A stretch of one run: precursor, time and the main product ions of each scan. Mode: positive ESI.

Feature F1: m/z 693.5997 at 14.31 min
691.466 100
688.370 19
676.338 18
675.280 46
647.350 19
547.381 24
505.327 32
463.335 16
437.280 18
309.319 29

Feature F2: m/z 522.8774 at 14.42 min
481.210 4
478.335 6
477.387 3
461.370 4
299.349 20
298.332 100
296.337 7
270.300 79
269.149 4
241.072 3

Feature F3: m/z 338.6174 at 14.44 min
322.305 15
321.312 85
304.350 15
303.283 100
268.195 7
240.188 7
226.231 7
149.100 8
135.078 12
111.115 8

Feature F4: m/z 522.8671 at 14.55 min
479.353 7
477.316 17
465.318 25
323.222 8
322.029 10
299.362 17
298.321 100
297.114 25
270.275 81
255.120 9

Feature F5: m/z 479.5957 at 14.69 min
463.355 7
462.408 22
461.929 7
461.330 20
438.487 6
436.396 7
435.465 8
348.959 7
197.063 100
181.084 8

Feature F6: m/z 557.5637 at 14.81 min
510.263 51
493.272 40
472.240 47
450.491 85
431.131 100
407.428 48
398.245 72
373.178 94
371.119 34
305.030 64

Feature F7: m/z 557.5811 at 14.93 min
555.215 100
541.278 6
540.438 5
539.303 8
538.398 11
515.217 6
513.307 4
372.145 4
371.216 6
301.139 4

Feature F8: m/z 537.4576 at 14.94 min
497.245 3
492.311 2
491.385 6
256.062 10
255.118 100
253.107 4
213.092 15
197.087 16

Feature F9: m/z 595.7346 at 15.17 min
537.433 2
319.107 2
315.173 2
314.140 13
313.171 100
272.143 3
271.177 15
256.106 3
255.126 24

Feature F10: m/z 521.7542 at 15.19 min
481.323 5
463.401 6
462.363 26
461.351 100
459.459 4
295.118 6
270.316 7
263.035 5
240.073 9
239.051 59

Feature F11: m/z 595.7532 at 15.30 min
537.361 2
314.135 14
313.161 100
271.132 22
256.143 3
255.142 24
213.085 3

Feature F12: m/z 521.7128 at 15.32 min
504.387 10
502.422 8
481.323 8
478.543 13
462.316 29
461.343 100
446.773 6
240.084 7
239.085 43
171.112 8

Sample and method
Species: Fungi
Acquired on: amaZon X
Study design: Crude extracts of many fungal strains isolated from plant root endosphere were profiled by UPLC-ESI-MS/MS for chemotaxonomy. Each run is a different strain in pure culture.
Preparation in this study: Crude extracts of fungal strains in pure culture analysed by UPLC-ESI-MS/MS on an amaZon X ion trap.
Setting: root endosphere isolate
Method: UPLC-ESI-MS/MS, amaZon X
Material: crude extract of pure fungal culture
Dataset: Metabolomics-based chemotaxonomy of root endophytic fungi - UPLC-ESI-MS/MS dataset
